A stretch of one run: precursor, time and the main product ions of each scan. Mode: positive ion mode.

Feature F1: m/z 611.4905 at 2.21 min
551.4338,1000;355.2202,27;313.2065,29;295.1948,934

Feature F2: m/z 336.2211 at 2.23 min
336.2238,119;313.2018,45;295.1949,1000;280.1871,38;193.1295,35

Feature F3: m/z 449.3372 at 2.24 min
449.3403,1000;432.3509,13;431.2819,15;391.3613,17;390.2663,16;389.1689,10;350.3421,9;346.3068,16;295.1941,17;59.0639,342

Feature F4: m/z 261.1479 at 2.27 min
201.0616,252;160.0372,254;159.9995,106;159.0316,214;158.9952,180;141.0396,157;141.0036,215;140.0007,262;99.9803,247;98.9768,1000

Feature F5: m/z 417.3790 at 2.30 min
417.3810,1000;400.2563,32;399.3264,26;298.2799,21;297.1996,67;296.1946,18;295.1931,21;284.2729,25;88.1136,35;59.0626,19

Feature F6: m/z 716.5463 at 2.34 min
716.5466,1000;699.5275,44;699.5005,38;698.4296,51;656.3405,119;654.3392,60;601.5259,115;601.5046,73;546.3450,176;531.4293,34

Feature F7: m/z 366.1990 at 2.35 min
349.2908,76;349.2473,57;283.1848,68;282.2284,68;279.0903,1000;223.1058,106;222.1142,61;201.0492,86;181.0631,41;88.1141,452

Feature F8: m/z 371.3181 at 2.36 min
354.2144,350;353.3051,262;336.2870,256;329.1877,337;282.2794,234;133.0861,214;129.0542,422;123.1233,593;111.0410,196;59.0631,1000

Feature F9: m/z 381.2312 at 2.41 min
381.2353,141;339.2106,22;321.2108,1000

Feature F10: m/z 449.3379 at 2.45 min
449.3364,1000;376.3193,50;329.2017,16;59.0630,517

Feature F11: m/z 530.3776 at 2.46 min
530.3798,1000;487.2881,122;471.3074,377;435.3695,15;427.2779,15;367.3259,21;347.3127,13;341.3101,33;161.0177,34;104.1107,16

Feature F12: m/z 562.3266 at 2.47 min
562.3205,1000;545.2646,64;503.2502,158;502.2485,54;459.2224,22;441.1922,43;390.3672,34;162.9448,15;104.1049,39;88.1128,24

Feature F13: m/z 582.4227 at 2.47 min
582.4216,147;564.3263,21;524.3697,1000;520.2715,244;520.2530,38;506.3552,89;459.2193,91;423.3875,43;184.0719,134;104.1082,34

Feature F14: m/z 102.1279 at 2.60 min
102.1295,1000;60.0842,302;60.0481,543;58.0687,14;57.0746,11

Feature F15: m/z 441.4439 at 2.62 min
441.4460,1000;424.3230,262;383.3138,256;383.2878,69;381.2376,339;321.2126,745;186.1518,58;102.1257,72;88.1141,698;59.0657,90

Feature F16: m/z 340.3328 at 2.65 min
340.3307,968;323.2660,148;305.2782,71;298.1764,84;239.1381,69;211.0960,147;102.1295,247;88.1141,93;84.0855,75;59.0633,1000

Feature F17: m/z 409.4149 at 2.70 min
409.4156,389;392.3436,81;392.2864,809;336.3232,45;280.1627,121;279.1581,75;168.0350,92;167.0335,135;150.0261,485;149.0230,1000

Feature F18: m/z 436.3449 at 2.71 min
436.3476,1000;419.2549,60;391.2834,202;279.1570,24;261.1488,12;184.0723,30;167.0322,31;149.0227,195;124.9995,27;86.0989,10

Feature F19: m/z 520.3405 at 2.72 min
520.3389,1000;503.3283,65;488.3094,262;459.1959,30;445.2726,177;445.2559,66;238.0433,201;195.0026,243;176.9924,52;100.1153,37

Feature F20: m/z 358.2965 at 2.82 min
358.2971,1000;341.0917,599;298.2739,140;272.2597,32;256.9614,118;256.2657,37;212.2398,37;152.0621,24;88.1133,43;87.0460,93

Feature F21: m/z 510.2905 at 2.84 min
510.2903,1000;508.6646,15;493.4084,29;467.2445,23;449.2398,407;184.0725,176;167.9801,72;125.0005,20;104.1076,133;86.0978,15

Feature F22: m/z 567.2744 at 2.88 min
567.2719,1000;509.3995,146;507.2892,113;506.2830,90;504.2767,667;466.3297,286;461.2234,212;446.2421,222;443.2219,551;437.3296,81

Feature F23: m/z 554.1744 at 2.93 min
554.1729,271;537.4359,294;537.1484,91;371.1005,1000;355.0692,732;297.0797,57;281.0508,238;266.9987,210;223.0638,246;207.0323,122

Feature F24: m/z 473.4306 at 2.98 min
473.4323,1000;413.2680,275;88.1136,880;88.0776,33

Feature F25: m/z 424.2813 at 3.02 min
424.2812,486;407.3373,107;407.3066,43;383.2528,64;325.2855,32;323.2246,1000;266.1575,31;239.1506,203;237.1507,110;133.0858,29

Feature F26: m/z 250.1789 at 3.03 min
250.1795,1000;208.1785,50;208.1455,61;204.1938,60;180.1162,75;167.1335,127;166.0587,72;100.1151,123;100.1075,28;59.0620,86

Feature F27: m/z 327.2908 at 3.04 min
327.2945,1000;310.1723,21;251.0506,17;250.9985,74;233.0366,28;215.0239,24;174.9900,69;152.0634,24;98.9848,130;88.0787,32

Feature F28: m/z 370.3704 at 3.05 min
370.3687,442;353.3527,43;353.3352,128;352.1798,57;329.2418,1000;131.0820,52;123.0809,51;102.1280,34;100.1140,38;88.1134,841

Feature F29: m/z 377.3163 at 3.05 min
377.3152,688;340.7767,151;317.0261,57;279.1618,37;274.9695,86;256.9628,1000;167.0385,69;149.0204,174;123.1175,114;98.9742,44

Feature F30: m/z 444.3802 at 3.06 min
444.3775,1000;427.3717,63;427.3097,107;384.2490,142;324.2296,571;323.2233,179;315.1800,91;310.2165,245;100.1121,87;59.0623,280

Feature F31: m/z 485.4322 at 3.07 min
485.4341,723;425.3353,109;425.3191,94;384.2461,387;383.2559,163;365.2849,212;324.2305,1000;323.2238,669;307.2388,106;100.1130,483

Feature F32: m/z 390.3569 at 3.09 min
390.3581,594;373.3147,154;373.1882,87;355.2875,417;355.2610,312;349.0588,180;330.2481,1000;329.2452,131;313.2738,224;123.1175,117

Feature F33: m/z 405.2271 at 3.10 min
405.2298,1000;388.1865,26;387.3201,30;387.2221,26;370.2509,33;345.2329,27;345.2139,77;323.2273,392;149.0245,24;59.0603,20

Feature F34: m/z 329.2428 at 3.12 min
329.2423,1000;312.2993,14;294.2044,12;270.1605,10;270.1381,16;253.0010,48;251.0005,57;176.9881,28;174.9904,49;98.9846,143

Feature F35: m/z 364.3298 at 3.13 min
364.3267,224;347.3055,645;329.2956,1000;327.2967,45;323.2263,949;255.2597,150;254.2562,91;253.2498,38;95.0846,49;57.0736,40

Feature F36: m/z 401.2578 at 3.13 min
384.2755,151;383.3228,118;383.2661,201;341.3588,1000;341.0958,182;340.3676,115;340.3489,95;323.2256,397;312.2967,352;311.2924,223

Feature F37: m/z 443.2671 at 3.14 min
383.2844,46;383.2488,162;341.2398,36;323.2259,1000;309.2089,217

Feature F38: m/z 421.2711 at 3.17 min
421.2671,1000;380.2338,107;339.2016,293;338.2011,79;326.0339,175;321.1405,69;314.0124,48;309.2051,58;169.0252,988;113.0000,290

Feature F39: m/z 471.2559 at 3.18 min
471.2575,1000;454.2964,318;453.3210,29;436.2943,291;413.2657,777;411.2480,21;328.3157,36;328.2926,840;327.2859,114;323.2255,92

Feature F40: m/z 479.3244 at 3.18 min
479.3248,827;419.1727,24;309.2080,54;149.0201,26;132.1329,22;89.1163,210;88.1132,1000;59.0624,216

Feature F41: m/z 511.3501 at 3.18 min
511.3535,1000;421.3109,21;391.2539,25;389.2910,45;370.3351,123;331.2243,35;323.2356,18;185.0802,17;184.0742,24;59.0626,107

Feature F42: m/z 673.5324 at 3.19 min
673.5295,891;638.5070,24;638.4621,36;613.4995,454;389.2589,75;367.2799,173;329.2427,1000;315.2263,30;283.2218,24

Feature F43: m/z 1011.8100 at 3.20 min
1011.8049,1000;993.9828,24;951.7844,73;929.7283,23;727.5424,102;727.4364,40;667.5156,908;383.2383,20;323.2280,31;309.2078,59

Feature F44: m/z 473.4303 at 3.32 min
473.4301,760;414.2759,36;413.2664,1000;353.2374,23;301.1388,54;88.1130,696;88.0767,29

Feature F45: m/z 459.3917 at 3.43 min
399.2933,708;399.0015,150;398.3026,150;347.1407,47;316.1784,133;149.0213,61;123.1184,56;88.1148,266;69.0518,152;59.0637,1000

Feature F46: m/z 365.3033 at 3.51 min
365.3058,1000;347.2894,14;323.2103,22;282.1569,15;282.1398,25;281.1873,18;264.1431,24;203.0526,30;88.1146,21;84.0834,25

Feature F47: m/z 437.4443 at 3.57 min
437.4449,447;420.3786,66;392.2886,1000;391.2860,129;280.1628,120;256.9630,65;167.0344,111;150.0262,282;149.0233,646;88.1133,311

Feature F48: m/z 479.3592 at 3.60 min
89.1167,223;88.1134,1000

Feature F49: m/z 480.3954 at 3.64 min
480.3951,1000;463.3584,33;372.9748,19;339.2893,113;90.1209,25;89.1169,300;88.1136,791

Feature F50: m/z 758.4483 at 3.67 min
758.4438,1000;741.4974,19;740.5157,22;696.2189,21;675.2003,21;503.1093,22;414.2741,24;413.2644,38;184.0730,249;88.1135,89

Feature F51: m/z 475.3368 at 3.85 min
475.3331,344;419.2387,37;415.2841,76;414.9578,55;402.3334,318;363.1807,81;355.0675,44;307.1133,97;258.1844,1000;251.0458,38

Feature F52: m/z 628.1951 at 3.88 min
628.1924,663;445.1193,275;429.0869,177;371.1004,1000;355.0691,927;341.0180,198;281.0506,215;266.9983,265;223.0627,247;207.0325,99

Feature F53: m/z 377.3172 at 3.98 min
377.3163,388;360.3230,52;342.3051,43;317.0188,59;256.9642,1000;214.9550,46;197.0818,55;167.0280,40;149.0235,105;123.1136,33

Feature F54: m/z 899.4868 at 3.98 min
892.3766,62;892.3422,100;891.4464,25;891.3779,1000;888.3896,25;886.3925,25

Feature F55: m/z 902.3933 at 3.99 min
902.3915,132;887.7634,154;887.3184,66;887.0836,42;886.6154,28;885.3649,1000;807.3181,124;767.2863,149;689.2409,69;649.2097,62

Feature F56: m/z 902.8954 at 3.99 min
902.8925,50;887.3674,30;886.3671,862;885.3639,1000;808.3235,51;807.3198,82;768.2930,63;767.2886,113;689.2418,47;649.2097,40

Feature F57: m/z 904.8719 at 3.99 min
904.8710,109;889.3779,36;888.3752,313;887.3729,1000;886.3726,103;885.3665,376;809.3243,60;769.2972,74;768.2940,30;767.2902,29

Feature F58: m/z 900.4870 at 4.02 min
893.4160,81;893.3663,564;892.4046,673;892.3727,1000;891.3741,813;891.3315,65;885.3944,129;883.3336,65;715.6595,204;184.0867,88

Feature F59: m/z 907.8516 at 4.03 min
907.8451,1000;904.4629,45;890.3754,142;887.3583,45;886.3670,140;808.3257,65;768.2919,75

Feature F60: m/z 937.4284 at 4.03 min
937.4382,73;902.3936,206;886.3699,40;885.3658,1000;807.3239,34;767.2980,48

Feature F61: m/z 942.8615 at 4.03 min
942.8598,675;934.3417,68;904.8642,26;904.3438,1000;901.4705,36;885.3687,515;807.3438,44;807.3171,32;767.3018,48;649.2083,45

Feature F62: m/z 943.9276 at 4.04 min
943.9336,85;905.8430,82;905.3431,399;904.8464,71;904.3399,107;902.3995,88;887.3700,77;886.3677,594;885.3650,1000;59.0631,106

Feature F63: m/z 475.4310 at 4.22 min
475.4243,1000;419.2283,28;415.2712,42;402.3370,159;397.3451,31;363.1692,47;336.2868,35;295.1968,21;251.0459,27;123.1166,33

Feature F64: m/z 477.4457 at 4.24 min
477.4434,1000;460.4335,11;404.3517,140;394.2074,10;376.3588,16;338.3064,29;123.1169,35;102.1290,16;86.0993,11;59.0638,32

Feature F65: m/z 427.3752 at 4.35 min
368.1741,213;323.0322,1000;307.2007,780;305.0024,583;239.2377,516;221.1117,331;109.0998,349;100.1147,668;88.1133,627;59.0662,342

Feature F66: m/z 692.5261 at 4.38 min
692.5220,606;675.4971,67;577.5163,1000;513.4459,114;495.4359,259;313.2710,54;285.2442,185;265.2521,28;257.2163,42;184.0731,42

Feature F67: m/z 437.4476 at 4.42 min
437.4454,952;392.2849,567;377.2884,168;350.3441,87;167.0354,80;150.0260,161;149.0234,353;100.1126,1000;88.1134,344;83.0873,80

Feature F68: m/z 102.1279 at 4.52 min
102.1294,1000;74.0984,14;60.0842,342;60.0475,390;59.9028,9;58.0683,20

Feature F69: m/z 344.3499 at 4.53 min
344.3489,1000;327.2009,73;327.0786,523;327.0084,161;251.0490,25;250.9995,76;215.0226,32;174.9921,70;153.0722,34;98.9855,72

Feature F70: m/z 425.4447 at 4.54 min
425.4492,238;408.3422,99;338.2249,34;325.2894,34;239.1429,91;134.0911,22;133.0846,22;102.1277,73;88.1138,1000;88.0758,43

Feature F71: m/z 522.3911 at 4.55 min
522.3961,1000;505.3916,88;505.3755,220;505.3577,137;505.3483,53;372.9702,45;351.3756,59;184.0722,85;155.0146,233;132.1380,841

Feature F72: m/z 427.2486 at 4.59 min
427.2503,1000;410.4061,74;410.3542,52;409.3780,96;409.3029,35;247.0630,105;194.9978,37;179.0010,186;164.9856,86;88.1122,83

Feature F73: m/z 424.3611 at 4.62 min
407.3652,98;407.3319,462;325.3282,131;324.3238,87;239.1477,1000;177.1136,96;151.0954,218;133.0864,228;89.0629,294;88.1137,129

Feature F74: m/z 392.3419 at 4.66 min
392.3386,39;280.1626,63;279.1578,39;262.1523,20;168.0374,60;167.0343,123;150.0266,482;149.0235,1000;71.0873,30;57.0735,23

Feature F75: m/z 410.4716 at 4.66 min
410.4719,1000;393.3845,43;393.2931,143;336.3262,24;281.1635,22;280.1625,19;151.0287,59;150.0262,104;149.0228,68;88.1127,16

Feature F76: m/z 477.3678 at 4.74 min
477.3708,1000;460.4529,64;398.9867,19;394.2568,18;250.1905,15;123.1175,16;102.1250,33;100.1172,15;88.1145,17;59.0636,269

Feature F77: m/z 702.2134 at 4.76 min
702.2119,1000;667.1772,108;445.1188,404;429.0877,352;371.1002,511;355.0705,534;341.0187,245;281.0502,162;266.9955,106;223.0627,128

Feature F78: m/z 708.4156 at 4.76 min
708.4192,1000;610.4693,83;593.5159,184;567.4363,46;517.4722,220;503.4572,249;433.0871,47;318.3149,81;184.0742,55;88.1118,130

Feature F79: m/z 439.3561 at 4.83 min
439.3553,1000;398.2972,27;352.3634,45;352.3492,6;239.1482,34;171.9444,9;102.1310,21;88.1131,227

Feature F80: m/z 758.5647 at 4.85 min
758.5591,1000;756.1170,19;740.5150,19;678.5535,35;573.4849,688;499.4818,24;499.4628,16;481.4764,20;481.4512,28;184.0724,134

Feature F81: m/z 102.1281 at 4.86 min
102.1297,1000;74.0985,20;60.0841,357;60.0478,508;58.0674,20

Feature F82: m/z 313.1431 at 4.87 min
313.1396,571;296.2050,78;296.1931,91;296.1738,47;278.1082,61;239.0682,63;205.0836,255;149.0218,1000;102.1256,53;91.0546,652

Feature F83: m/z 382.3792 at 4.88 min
382.3747,1000;365.3712,54;365.3530,211;365.3308,81;323.2751,18;308.2953,90;308.2772,21;294.2786,28;141.1084,33;88.1152,44

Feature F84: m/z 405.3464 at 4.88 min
405.3490,1000;322.2235,32;241.0248,140;207.0341,52;178.0912,48;167.0362,29;149.0343,83;149.0194,182;123.1157,60;59.0646,38

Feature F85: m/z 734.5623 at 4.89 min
734.5616,1000;716.5336,47;593.5148,108;593.4770,16;575.5038,54;575.4794,21;549.4866,80;339.2883,16;327.0829,9;184.0715,162

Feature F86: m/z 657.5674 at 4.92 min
657.5630,1000;592.3792,44;581.4311,57;558.4611,643;550.2852,26;469.4072,24;469.3878,55;384.2360,36;100.1121,22;59.0656,28

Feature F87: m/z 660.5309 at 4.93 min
660.5271,1000;573.4488,48;573.4180,110;555.4124,131;519.4359,76;443.3649,349;184.0730,308;103.1364,30;102.1294,58;88.1136,124

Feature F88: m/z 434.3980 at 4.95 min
434.4009,169;416.3924,104;416.3584,42;399.3633,1000;393.2940,36;381.3554,489;255.2065,44;227.1815,47;161.1329,41;88.1136,61

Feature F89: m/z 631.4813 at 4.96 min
573.4315,522;572.3785,1000;571.3934,258;571.3600,336;555.4065,331;443.3659,838;426.4031,458;376.2484,300;146.9832,308;59.0625,258

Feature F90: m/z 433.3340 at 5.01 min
416.3589,340;359.3140,261;345.2846,181;289.1752,143;149.0232,1000;141.1584,206;99.1176,159;88.1136,138;85.1040,262;71.0872,436

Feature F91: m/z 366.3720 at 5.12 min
366.3733,1000;284.2919,409;283.1804,28;282.1841,41;279.0918,374;201.0464,61;181.0599,33;158.1044,16;157.1010,15;88.1137,178

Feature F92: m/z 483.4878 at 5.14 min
483.4806,1000;425.3473,37;425.3298,37;384.3998,139;384.3842,340;367.3639,34;363.3187,51;283.1787,60;134.0913,41;100.1147,579

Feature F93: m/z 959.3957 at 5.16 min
941.5955,75;899.5492,328;899.5133,328;899.4781,1000;872.6907,72;872.4240,215;518.4712,664;517.4594,166

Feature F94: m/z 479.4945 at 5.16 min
479.4914,787;462.4669,40;406.3993,35;340.3620,24;89.1170,238;88.1135,1000;84.0825,22

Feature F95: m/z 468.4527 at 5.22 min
451.3637,258;450.4371,109;283.1744,1000;239.1569,77;177.1111,91;133.0843,151;89.0625,67;88.1105,62;59.0718,59;59.0617,51

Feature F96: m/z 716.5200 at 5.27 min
716.5226,553;699.5139,107;657.3884,194;631.4429,204;608.4464,81;601.5245,153;601.4936,81;573.4894,1000;455.1914,130;184.0703,94

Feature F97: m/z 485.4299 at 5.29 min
485.4326,1000;468.3942,41;424.9745,39;155.1055,48;59.0640,274

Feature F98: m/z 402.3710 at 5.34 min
402.3725,114;385.3495,65;385.2019,52;367.3328,1000;285.2599,47;283.2407,53;229.1905,48;175.1516,45;161.1304,47;147.1134,67

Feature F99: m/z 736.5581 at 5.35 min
678.5044,1000;595.4700,219;184.0723,195

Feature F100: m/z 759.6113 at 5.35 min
701.5544,1000;654.5242,38;574.4944,36;184.0737,291

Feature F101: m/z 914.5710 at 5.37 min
914.5707,203;897.5681,318;861.4544,31;856.6790,33;854.4700,37;815.6360,42;797.6344,72;637.5304,1000;636.5275,100;635.5292,132

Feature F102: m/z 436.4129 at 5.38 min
436.4154,483;419.3739,54;391.2842,983;279.1631,144;261.1429,61;167.0348,143;149.0224,1000;113.1315,53;88.1140,36;71.0867,36

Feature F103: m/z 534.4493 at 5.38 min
534.4512,1000;517.2313,143;461.4189,127;439.1461,42;427.0958,68;397.0473,40;143.1174,16;123.1223,29;88.1130,687;88.0725,19

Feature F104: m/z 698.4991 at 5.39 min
698.4970,1000;680.5455,256;653.4367,260;533.3653,99;518.4941,61;515.4686,59;515.3769,46;413.3145,90;262.2551,59;119.0900,53

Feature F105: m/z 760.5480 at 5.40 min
702.5644,86;575.5037,1000;184.0737,560

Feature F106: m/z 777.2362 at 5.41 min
777.2343,1000;742.1953,128;592.5280,142;446.1225,169;430.0864,104;429.0805,100;372.1016,175;371.1015,219;356.0711,194;355.0693,225

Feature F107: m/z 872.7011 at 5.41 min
872.7042,1000;814.6407,13;796.6281,48;792.6021,30;785.4523,15;687.6312,52;612.5399,178;611.5513,23;503.1808,13;184.0732,75

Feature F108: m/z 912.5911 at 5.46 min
895.5696,414;852.5117,55;832.7018,26;727.5658,218;727.5344,54;726.5586,27;652.5421,110;635.5384,1000;522.5072,50;520.4915,27

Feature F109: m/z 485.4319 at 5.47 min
485.4282,1000;467.3297,39;173.0437,31;88.1112,8;59.0634,292

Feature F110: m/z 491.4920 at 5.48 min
491.4892,1000;474.4742,29;418.4038,88;391.2862,16;352.3569,27;165.0894,18;123.1149,32;101.1140,118;100.1129,335;83.0872,28

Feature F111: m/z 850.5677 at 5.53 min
850.5604,1000;770.6080,99;763.4493,124;752.6003,266;667.4678,33;665.5472,250;590.5519,100;577.5172,109;572.5361,54;481.2024,77

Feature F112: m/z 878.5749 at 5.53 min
878.5651,1000;861.5438,28;601.5162,174;184.0725,117

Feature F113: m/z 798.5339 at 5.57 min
798.5324,1000;780.6470,44;681.5459,32;613.5193,415;408.3133,24;391.2855,676;327.2926,40;279.1615,62;167.0340,52;149.0235,154

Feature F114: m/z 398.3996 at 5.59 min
398.3944,1000;381.3941,38;381.3670,185;380.3874,45;173.0361,10;155.0260,10;123.1178,9;88.1113,35;73.0316,13;62.0630,41

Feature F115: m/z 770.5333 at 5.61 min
770.5267,1000;752.6060,53;627.5141,26;599.5056,26;585.5283,56;432.2559,28;339.2886,395;337.2804,22;334.2753,42;184.0737,35

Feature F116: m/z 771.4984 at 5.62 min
769.0802,170;645.4798,399;600.5154,165;586.5219,456;585.5175,172;433.2523,279;340.2929,987;339.2901,1000;195.0034,152;184.0738,263

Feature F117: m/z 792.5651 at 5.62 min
775.5284,123;739.5263,22;734.5637,70;649.5192,1000;607.5609,69;339.2908,62;184.0730,83

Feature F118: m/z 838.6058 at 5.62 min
780.5488,250;758.6080,65;697.5090,446;696.5065,51;653.5435,1000;652.5332,86;651.5293,47;578.5192,65;561.5203,52;184.0725,41

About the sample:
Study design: Lipidomics of plasma, kidney, sciatic nerve and retina from control (db/m) and diabetic (db/db) mice. The study compares diabetic with control animals within each tissue to look at microvascular complications.
This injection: run type: pooled QC
Data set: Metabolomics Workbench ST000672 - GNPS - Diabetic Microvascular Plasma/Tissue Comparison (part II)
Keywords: Metabolomics Workbench, ST000672, MS analysis
MassIVE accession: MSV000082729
